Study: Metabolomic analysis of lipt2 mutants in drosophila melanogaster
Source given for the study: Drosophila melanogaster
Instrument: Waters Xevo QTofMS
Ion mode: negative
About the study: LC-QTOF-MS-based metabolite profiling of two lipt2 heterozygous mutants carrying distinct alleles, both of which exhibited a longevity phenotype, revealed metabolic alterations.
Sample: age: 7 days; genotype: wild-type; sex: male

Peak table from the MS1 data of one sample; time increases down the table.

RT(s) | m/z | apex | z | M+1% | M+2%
806 | 105.016 | 5.1e0 | - | - | -
806 | 288.185 | 3.0e0 | - | - | -
806 | 59.836 | 2.0e0 | - | - | -
806 | 61.018 | 2.0e0 | - | - | -
807 | 128.959 | 1.0e1 | - | - | -
808 | 91.001 | 7.1e0 | - | - | -
808 | 155.007 | 3.0e0 | - | - | -
808 | 102.956 | 1.0e1 | - | - | -
810 | 116.970 | 5.1e0 | - | - | -
810 | 87.007 | 2.0e0 | - | - | -
811 | 157.995 | 6.1e0 | - | - | -
811 | 141.094 | 5.4e0 | - | - | -
811 | 191.097 | 3.0e0 | - | - | -
812 | 60.019 | 1.3e1 | - | - | -
813 | 105.018 | 7.1e0 | - | - | -
813 | 103.042 | 5.1e0 | - | - | -
813 | 70.945 | 4.1e0 | - | - | -
813 | 212.977 | 3.0e0 | - | - | -
813 | 170.079 | 3.0e0 | - | - | -
814 | 223.022 | 9.1e0 | - | - | -
814 | 128.005 | 8.1e0 | - | - | -
814 | 144.974 | 4.1e0 | - | - | -
814 | 87.047 | 4.1e0 | - | - | -
815 | 194.991 | 3.0e0 | - | - | -
818 | 111.025 | 2.0e0 | - | - | -
820 | 128.005 | 7.5e0 | - | - | -
821 | 169.047 | 4.5e0 | - | - | -
821 | 61.017 | 4.1e0 | - | - | -
822 | 217.001 | 1.0e1 | - | - | -
823 | 91.001 | 1.2e1 | - | - | -
824 | 244.154 | 4.1e0 | - | - | -
825 | 72.943 | 6.6e0 | - | - | -
825 | 116.972 | 5.3e0 | - | - | -
826 | 102.955 | 8.1e0 | - | - | -
827 | 105.021 | 5.1e0 | - | - | -
827 | 158.995 | 9.1e0 | - | - | -
828 | 209.004 | 6.1e0 | - | - | -
829 | 703.256 | 6.1e0 | - | - | -
829 | 215.165 | 6.1e0 | - | - | -
829 | 70.949 | 6.1e0 | - | - | -
829 | 135.040 | 5.1e0 | - | - | -
830 | 775.292 | 9.1e0 | - | - | -
832 | 120.038 | 4.1e0 | - | - | -
832 | 143.101 | 1.2e1 | - | - | -
834 | 92.930 | 4.1e0 | - | - | -
834 | 388.214 | 1.2e1 | - | - | -
834 | 125.045 | 4.1e0 | - | - | -
834 | 248.955 | 3.0e0 | - | - | -
835 | 351.043 | 9.1e0 | - | - | -
836 | 337.288 | 1.5e1 | - | - | -
836 | 102.954 | 7.1e0 | - | - | -
836 | 99.042 | 3.0e0 | - | - | -
837 | 241.148 | 1.0e1 | - | - | -
837 | 443.236 | 3.0e0 | - | - | -
838 | 103.041 | 3.0e0 | - | - | -
839 | 128.960 | 1.3e1 | - | - | -
839 | 487.115 | 6.1e0 | - | - | -
839 | 143.983 | 5.8e0 | - | - | -
839 | 129.007 | 6.6e0 | - | - | -
839 | 96.965 | 3.4e0 | - | - | -
840 | 60.016 | 1.3e1 | - | - | -
840 | 87.046 | 8.1e0 | - | - | -
840 | 135.047 | 6.1e0 | - | - | -
840 | 309.173 | 6.1e0 | - | - | -
841 | 158.985 | 8.1e0 | - | - | -
841 | 88.035 | 2.0e0 | - | - | -
841 | 142.757 | 3.0e0 | - | - | -
841 | 73.032 | 2.0e0 | - | - | -
842 | 121.034 | 4.1e0 | - | - | -
843 | 132.993 | 7.1e0 | - | - | -
843 | 91.005 | 6.1e0 | - | - | -
844 | 285.212 | 1.3e1 | - | - | -
844 | 263.134 | 1.1e1 | - | - | -
844 | 72.943 | 7.1e0 | - | - | -
844 | 121.026 | 5.1e0 | - | - | -
844 | 602.308 | 3.0e0 | - | - | -
845 | 253.181 | 8.1e0 | - | - | -
846 | 125.046 | 1.0e1 | - | - | -
846 | 60.055 | 2.0e0 | - | - | -
846 | 315.231 | 8.5e0 | - | - | -
846 | 180.979 | 4.1e0 | - | - | -
847 | 601.331 | 9.1e0 | - | - | -
848 | 374.267 | 1.5e1 | - | - | -
848 | 98.938 | 6.1e0 | - | - | -
849 | 193.091 | 6.0e0 | - | - | -
849 | 229.001 | 5.1e0 | - | - | -
850 | 301.125 | 5.1e0 | - | - | -
850 | 99.004 | 4.1e0 | - | - | -
850 | 241.177 | 1.3e1 | - | - | -
850 | 91.001 | 1.0e1 | - | - | -
851 | 529.251 | 1.0e1 | - | - | -
851 | 129.008 | 4.1e0 | - | - | -
852 | 341.224 | 7.0e0 | - | - | -
852 | 87.044 | 5.1e0 | - | - | -
853 | 629.091 | 1.5e1 | - | - | -
853 | 431.223 | 1.1e1 | - | - | -
853 | 125.040 | 8.1e0 | - | - | -
853 | 128.957 | 1.4e1 | - | - | -
853 | 73.029 | 9.1e0 | - | - | -
855 | 105.021 | 8.1e0 | - | - | -
857 | 398.312 | 1.5e1 | - | - | -
857 | 72.944 | 7.1e0 | - | - | -
857 | 61.017 | 4.1e0 | - | - | -
858 | 132.941 | 1.1e1 | - | - | -
859 | 516.269 | 1.4e1 | - | - | -
860 | 125.043 | 1.5e1 | - | - | -
860 | 270.215 | 1.4e1 | - | - | -
861 | 423.211 | 1.1e1 | - | - | -
862 | 465.299 | 1.5e1 | - | - | -
864 | 87.007 | 3.0e0 | - | - | -
866 | 243.189 | 1.4e1 | - | - | -
866 | 114.053 | 7.1e0 | - | - | -
869 | 116.923 | 9.3e0 | - | - | -
870 | 422.232 | 1.2e1 | - | - | -
870 | 161.916 | 9.9e0 | - | - | -
870 | 157.085 | 5.1e0 | - | - | -
875 | 264.165 | 1.3e1 | - | - | -
876 | 219.173 | 1.2e1 | - | - | -
879 | 168.987 | 7.1e0 | - | - | -
881 | 430.325 | 8.0e0 | - | - | -
883 | 142.017 | 1.4e1 | - | - | -
883 | 281.974 | 1.0e1 | - | - | -
884 | 128.005 | 1.1e1 | - | - | -
884 | 585.368 | 9.1e0 | - | - | -
885 | 157.124 | 7.1e0 | - | - | -
885 | 61.989 | 6.7e0 | - | - | -
886 | 116.924 | 1.1e1 | - | - | -
887 | 115.925 | 1.2e1 | - | - | -
888 | 115.077 | 7.1e0 | - | - | -
888 | 200.176 | 1.2e1 | - | - | -
889 | 179.055 | 9.1e0 | - | - | -
889 | 232.870 | 8.2e0 | - | - | -
890 | 171.140 | 6.1e0 | - | - | -
891 | 60.018 | 9.1e0 | - | - | -
892 | 641.439 | 1.2e1 | - | - | -
892 | 116.925 | 1.2e1 | - | - | -
892 | 143.022 | 9.1e0 | - | - | -
892 | 61.988 | 1.3e1 | - | - | -
894 | 307.231 | 1.3e1 | - | - | -
895 | 871.458 | 6.6e0 | - | - | -
897 | 105.022 | 1.0e1 | - | - | -
899 | 491.360 | 1.2e1 | - | - | -
899 | 297.243 | 9.1e0 | - | - | -
900 | 129.015 | 4.1e0 | - | - | -
902 | 101.112 | 5.8e0 | - | - | -
902 | 84.943 | 4.2e0 | - | - | -
902 | 706.464 | 3.0e0 | - | - | -
902 | 128.003 | 1.2e1 | - | - | -
902 | 392.056 | 5.2e0 | - | - | -
904 | 781.467 | 8.0e0 | - | - | -
904 | 129.015 | 4.1e0 | - | - | -
904 | 694.466 | 6.1e0 | - | - | -
904 | 115.040 | 4.1e0 | - | - | -
905 | 506.340 | 1.2e1 | - | - | -
905 | 168.988 | 9.1e0 | - | - | -
905 | 285.275 | 5.1e0 | - | - | -
906 | 162.910 | 6.1e0 | - | - | -
906 | 197.003 | 1.5e1 | - | - | -
907 | 125.045 | 7.1e0 | - | - | -
907 | 401.132 | 6.1e0 | - | - | -
907 | 115.069 | 5.2e0 | - | - | -
909 | 241.219 | 4.1e0 | - | - | -
909 | 280.225 | 1.0e1 | - | - | -
909 | 135.041 | 6.1e0 | - | - | -
910 | 116.923 | 1.2e1 | - | - | -
911 | 481.347 | 1.3e1 | - | - | -
911 | 105.016 | 1.1e1 | - | - | -
911 | 143.024 | 9.1e0 | - | - | -
911 | 297.236 | 6.1e0 | - | - | -
911 | 309.012 | 5.1e0 | - | - | -
912 | 68.991 | 4.9e0 | - | - | -
913 | 156.997 | 7.2e0 | - | - | -
913 | 114.988 | 4.1e0 | - | - | -
913 | 307.229 | 1.0e1 | - | - | -
914 | 168.987 | 8.1e0 | - | - | -
916 | 113.986 | 1.1e1 | - | - | -
917 | 234.984 | 9.7e0 | - | - | -
917 | 121.027 | 7.1e0 | - | - | -
917 | 115.080 | 6.0e0 | - | - | -
918 | 223.014 | 1.2e1 | - | - | -
918 | 91.002 | 1.4e1 | - | - | -
919 | 128.002 | 1.4e1 | - | - | -
919 | 351.249 | 1.1e1 | - | - | -
919 | 301.242 | 1.1e1 | - | - | -
919 | 84.986 | 5.1e0 | - | - | -
920 | 813.555 | 1.5e1 | - | - | -
920 | 182.983 | 1.2e1 | - | - | -
920 | 212.981 | 8.1e0 | - | - | -
920 | 368.372 | 8.1e0 | - | - | -
921 | 451.346 | 1.1e1 | - | - | -
921 | 494.377 | 1.0e1 | - | - | -
921 | 102.926 | 5.7e0 | - | - | -
921 | 636.480 | 4.1e0 | - | - | -
922 | 87.045 | 6.1e0 | - | - | -
922 | 136.049 | 3.0e0 | - | - | -
923 | 492.362 | 1.1e1 | - | - | -
923 | 103.036 | 3.0e0 | - | - | -
924 | 105.016 | 7.1e0 | - | - | -
924 | 403.274 | 5.4e0 | - | - | -
926 | 280.234 | 1.4e1 | - | - | -
